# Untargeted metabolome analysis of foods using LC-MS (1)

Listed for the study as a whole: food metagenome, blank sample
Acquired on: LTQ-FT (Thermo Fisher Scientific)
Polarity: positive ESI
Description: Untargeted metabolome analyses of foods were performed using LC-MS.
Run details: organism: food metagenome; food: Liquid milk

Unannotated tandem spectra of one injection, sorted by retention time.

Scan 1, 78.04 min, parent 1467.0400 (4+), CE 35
1889.397:8
1899.606:100
1923.652:8
1924.776:63
1936.301:12
1940.358:43
1961.115:28
1961.801:13
1968.239:11
1979.030:27
1981.187:15
1989.104:11
1990.626:9
1991.644:10
1993.092:10
1994.040:40
1995.157:81
1996.008:24

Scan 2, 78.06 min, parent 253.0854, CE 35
105.072:3
130.073:4
132.927:8
135.085:6
139.114:4
147.037:4
151.042:100
151.970:4
181.026:3
182.209:9
182.974:14
193.097:9
197.180:3
206.915:2
225.231:15
233.952:3
235.122:50
238.240:28

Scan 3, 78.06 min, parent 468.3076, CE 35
184.084:88
450.345:100

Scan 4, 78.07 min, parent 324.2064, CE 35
268.177:100

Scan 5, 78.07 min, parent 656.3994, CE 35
225.011:3
251.236:6
254.944:2
265.111:5
269.161:8
312.972:3
341.175:2
345.021:6
353.259:4
375.272:4
383.114:2
426.216:2
534.985:4
551.184:5
620.656:3
621.375:13
638.737:18
639.351:100

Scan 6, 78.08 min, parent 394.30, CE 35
121.087:9
151.065:10
154.990:4
163.167:9
173.147:9
232.272:13
248.149:7
312.048:12
319.378:7
327.125:15
341.332:19
348.256:6
350.653:20
363.088:6
364.032:19
365.766:7
376.335:39
377.346:100

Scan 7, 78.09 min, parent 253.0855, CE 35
107.101:6
120.870:7
129.116:5
140.944:5
151.040:100
152.057:14
155.091:7
161.126:6
169.092:6
172.168:6
193.141:10
194.139:5
195.109:6
197.050:11
223.232:6
225.136:23
235.168:61
238.156:22

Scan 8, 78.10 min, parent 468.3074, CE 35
184.094:100
308.912:3
450.329:92

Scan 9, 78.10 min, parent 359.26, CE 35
107.126:2
173.059:2
185.234:2
223.947:3
239.184:2
265.209:16
322.780:3
341.258:100

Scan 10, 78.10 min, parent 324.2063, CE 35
212.080:2
268.175:100

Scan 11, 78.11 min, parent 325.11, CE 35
162.854:3
212.086:3
253.082:3
258.825:4
268.130:100
269.155:70
271.095:5
289.001:14
307.207:19

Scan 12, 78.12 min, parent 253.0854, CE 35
106.929:3
121.057:6
125.087:4
129.095:8
141.039:4
150.965:100
152.083:4
165.106:4
187.123:5
193.041:7
197.120:4
207.053:6
209.089:6
211.100:5
217.164:20
225.130:32
235.232:61
238.233:11

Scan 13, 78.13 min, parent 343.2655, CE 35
307.277:3
325.259:100

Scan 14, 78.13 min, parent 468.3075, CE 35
184.074:80
226.224:2
252.284:3
258.226:2
259.180:2
408.120:5
415.153:5
423.206:3
450.419:100

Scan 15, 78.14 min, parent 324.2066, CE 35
212.083:4
268.136:100

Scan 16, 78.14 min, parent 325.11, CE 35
117.083:2
211.956:3
246.954:5
268.156:100
269.192:97
270.890:7
283.325:2
289.306:5
307.311:29
316.176:4

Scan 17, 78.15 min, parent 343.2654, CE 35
307.278:3
325.257:100

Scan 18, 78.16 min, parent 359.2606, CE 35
211.027:3
238.075:2
249.282:2
251.177:21
264.298:3
265.146:5
305.208:6
313.249:10
315.289:3
323.339:4
341.264:100
342.314:4

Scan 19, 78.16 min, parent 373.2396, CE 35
155.022:9
157.937:8
160.894:10
175.018:10
189.173:5
233.276:12
237.030:6
243.151:13
253.185:5
265.133:12
273.018:5
285.013:20
337.342:9
345.199:8
347.234:5
353.694:8
355.136:100
363.988:6

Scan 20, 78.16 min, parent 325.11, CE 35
144.870:2
162.985:3
212.239:3
247.248:3
268.146:100
269.231:51
271.064:2
289.113:8
307.220:13

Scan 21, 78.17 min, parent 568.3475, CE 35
403.385:3
445.317:7
489.133:2
551.270:100
559.690:4

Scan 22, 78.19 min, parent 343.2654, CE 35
211.193:2
306.975:2
325.330:100

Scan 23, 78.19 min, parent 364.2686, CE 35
119.049:9
139.178:19
140.972:11
142.903:9
169.212:15
179.218:9
189.014:11
199.026:7
201.016:14
203.157:7
242.867:14
248.167:11
261.767:12
305.217:21
315.278:13
328.665:11
346.103:100
346.930:42

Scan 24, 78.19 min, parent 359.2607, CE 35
189.010:8
251.271:21
269.277:7
303.176:3
317.158:2
323.179:10
341.320:100

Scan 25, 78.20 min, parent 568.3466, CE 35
252.905:3
269.231:3
313.217:2
356.975:3
387.113:2
447.335:3
508.380:3
549.388:3
550.475:2
551.249:100

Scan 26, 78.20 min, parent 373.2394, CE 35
183.138:15
185.107:8
201.081:13
211.062:13
257.153:22
265.329:35
279.349:22
281.095:18
298.679:24
322.874:8
329.393:19
331.951:13
355.312:100
365.121:6

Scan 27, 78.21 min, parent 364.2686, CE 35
121.066:22
125.022:15
135.050:14
137.062:19
147.007:13
149.048:19
169.216:14
185.080:14
195.131:24
201.838:14
245.143:13
295.142:14
305.084:54
308.157:14
328.355:15
329.085:25
346.026:100
347.203:82

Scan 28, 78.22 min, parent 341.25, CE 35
135.088:2
247.245:5
299.279:2
305.242:5
323.257:100

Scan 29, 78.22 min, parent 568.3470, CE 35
313.186:2
447.381:12
449.856:3
551.284:100

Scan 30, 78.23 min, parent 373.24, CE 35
175.140:3
183.041:6
216.820:3
242.838:5
259.032:3
265.334:9
279.161:36
281.297:18
283.241:4
289.215:3
297.148:4
311.290:3
327.281:9
331.856:3
337.142:10
345.239:5
355.203:100
361.135:4

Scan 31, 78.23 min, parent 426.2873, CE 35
139.030:12
194.997:8
239.925:6
253.308:10
281.209:6
307.147:9
314.128:23
332.392:10
339.177:7
342.904:24
356.669:7
359.237:14
381.443:9
390.215:7
391.152:7
392.290:7
408.312:100
409.494:23

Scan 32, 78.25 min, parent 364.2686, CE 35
123.118:9
130.944:13
141.148:23
149.064:17
199.084:11
203.101:36
274.992:11
277.246:26
295.347:13
305.268:100
308.322:16
319.090:16
319.988:11
326.017:11
329.224:15
345.665:42
346.343:80
347.266:43

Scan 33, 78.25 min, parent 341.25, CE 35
216.964:2
299.178:2
323.282:100

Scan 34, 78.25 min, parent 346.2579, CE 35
108.942:9
185.132:12
191.140:14
207.088:13
211.046:11
217.138:11
235.241:25
251.176:10
253.231:9
274.282:13
279.331:11
293.365:18
295.069:10
297.001:23
310.314:16
310.941:43
328.240:100
329.112:29

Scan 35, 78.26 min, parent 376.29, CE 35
129.062:3
176.861:7
218.114:4
218.968:6
245.848:4
266.238:4
270.313:4
280.909:7
291.268:7
308.742:10
309.667:4
316.105:7
323.192:9
327.316:25
341.290:100
345.153:7
358.326:31
359.228:62

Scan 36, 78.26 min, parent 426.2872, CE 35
149.080:7
196.021:9
291.898:5
313.054:13
317.815:5
334.209:8
337.675:9
351.224:9
363.075:17
365.754:9
367.104:7
384.282:5
385.238:13
388.396:15
390.277:13
391.304:19
408.243:100
409.028:14

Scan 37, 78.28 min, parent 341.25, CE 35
143.027:2
149.120:3
247.243:5
305.333:3
323.247:100

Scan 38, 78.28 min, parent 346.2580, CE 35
155.156:17
183.198:17
191.084:32
199.245:17
209.129:36
211.132:16
225.213:19
235.169:40
239.212:21
253.254:25
275.332:37
293.326:36
300.339:21
305.022:19
311.142:29
315.186:20
328.223:96
329.078:100

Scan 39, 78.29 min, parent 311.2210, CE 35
143.031:3
180.928:3
182.930:3
196.996:3
211.134:6
225.147:4
251.153:4
253.062:8
267.082:4
269.132:2
275.166:15
291.012:2
293.212:100

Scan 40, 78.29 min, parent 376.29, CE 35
134.984:7
193.143:24
213.087:11
217.002:9
265.124:25
287.118:7
305.038:33
311.234:14
318.141:6
323.135:4
327.278:27
329.391:7
340.270:7
341.342:100
345.049:12
346.206:7
358.408:79
359.130:58

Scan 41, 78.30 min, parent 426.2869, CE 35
133.037:9
143.014:8
201.188:5
248.870:5
281.084:7
286.127:7
320.802:8
341.177:10
344.158:7
356.739:10
368.030:25
374.048:19
385.133:6
385.807:7
389.356:11
391.661:8
408.218:100
411.409:18

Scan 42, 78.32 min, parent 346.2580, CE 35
178.870:10
189.167:12
191.009:14
199.252:17
207.125:9
209.143:12
210.978:10
235.103:9
241.090:11
253.096:15
275.315:51
293.352:32
295.084:10
297.045:29
311.030:33
315.107:11
328.204:100
329.066:39

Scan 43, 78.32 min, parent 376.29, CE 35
113.128:16
142.107:6
220.975:12
225.173:9
236.214:10
239.231:5
255.250:9
283.176:7
293.225:5
311.370:14
323.265:16
326.930:24
335.112:21
341.220:100
345.198:6
358.144:25
359.220:83
367.114:6

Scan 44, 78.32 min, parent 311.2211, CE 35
143.131:2
197.047:2
225.097:3
253.209:6
265.309:3
267.104:6
275.224:15
293.220:100

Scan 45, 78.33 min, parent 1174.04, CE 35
544.173:100
938.136:60

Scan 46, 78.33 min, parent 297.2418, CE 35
137.045:3
197.071:8
220.956:2
237.167:3
239.182:5
261.089:3
279.257:100

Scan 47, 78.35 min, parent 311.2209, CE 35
126.972:4
141.124:2
153.148:2
169.058:4
211.123:5
251.268:7
257.161:3
265.102:2
268.966:3
275.147:17
283.031:5
293.119:100

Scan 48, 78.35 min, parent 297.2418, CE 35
138.909:5
177.192:3
196.975:8
208.994:2
224.872:4
237.171:5
239.100:4
251.246:4
261.100:4
279.167:100

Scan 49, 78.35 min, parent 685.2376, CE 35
265.961:24
270.727:11
353.367:37
366.925:58
372.417:33
490.997:100
552.371:26
605.295:25
642.721:22
649.202:38
667.071:24

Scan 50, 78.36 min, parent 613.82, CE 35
278.907:9
287.301:13
309.031:11
313.974:4
324.264:10
385.112:4
391.482:21
401.226:17
420.222:39
483.720:25
490.398:20
491.515:10
508.192:13
596.097:100

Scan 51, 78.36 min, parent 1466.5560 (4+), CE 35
1832.294:8
1867.612:44
1899.892:87
1925.589:24
1940.778:44
1944.574:10
1949.357:20
1954.628:8
1956.826:13
1958.138:9
1963.714:13
1973.823:59
1976.713:8
1978.073:13
1989.061:10
1989.736:26
1993.864:100
1995.564:15

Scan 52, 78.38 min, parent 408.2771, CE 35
209.221:64
236.218:11
244.124:11
251.157:22
255.066:25
284.887:20
287.285:25
297.024:16
323.361:48
341.094:34
349.329:23
354.766:17
355.371:30
356.802:21
373.264:77
377.277:19
390.280:100
391.254:99

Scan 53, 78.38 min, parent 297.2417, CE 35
121.130:2
139.013:3
183.071:3
197.130:2
239.293:7
243.163:3
261.255:4
279.150:100

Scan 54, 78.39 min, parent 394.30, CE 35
210.035:6
216.846:6
232.138:43
237.260:6
269.052:16
290.235:18
327.235:9
341.240:100
343.339:25
345.661:21
376.221:61
377.374:75

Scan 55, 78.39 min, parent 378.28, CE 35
125.880:11
147.027:18
153.009:11
165.010:11
173.156:16
185.195:16
217.000:16
254.176:19
289.132:26
291.124:23
297.086:10
328.854:13
331.921:13
337.382:15
343.172:21
359.960:100
360.760:67
368.811:20

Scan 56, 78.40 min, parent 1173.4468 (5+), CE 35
1912.414:2
1924.794:3
1927.559:7
1936.958:4
1939.777:9
1945.902:6
1947.665:19
1960.173:2
1972.310:4
1995.599:100
1997.957:8
1998.694:2

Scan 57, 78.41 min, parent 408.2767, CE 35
133.146:60
171.212:38
355.326:99
367.155:52
390.405:100
391.191:60

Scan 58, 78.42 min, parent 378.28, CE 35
128.030:7
144.902:39
146.884:76
189.211:27
210.923:20
212.964:16
270.818:9
276.000:15
277.044:16
277.735:10
288.989:47
292.975:9
308.977:20
326.202:10
330.348:17
332.978:17
343.177:70
359.862:100

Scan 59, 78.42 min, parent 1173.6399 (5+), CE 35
1797.756:19
1879.764:38
1894.208:14
1904.503:13
1907.486:100
1908.748:15
1911.834:24
1960.703:52
1970.842:13
1973.990:54
1976.123:33
1978.877:21
1985.662:31
1987.704:19
1992.192:32
1993.490:15
1996.212:57
1997.323:22

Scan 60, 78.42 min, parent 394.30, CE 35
139.111:10
212.787:35
255.168:23
261.276:26
282.737:35
337.395:49
343.156:23
350.203:27
359.245:46
364.119:100
376.353:49
377.048:11
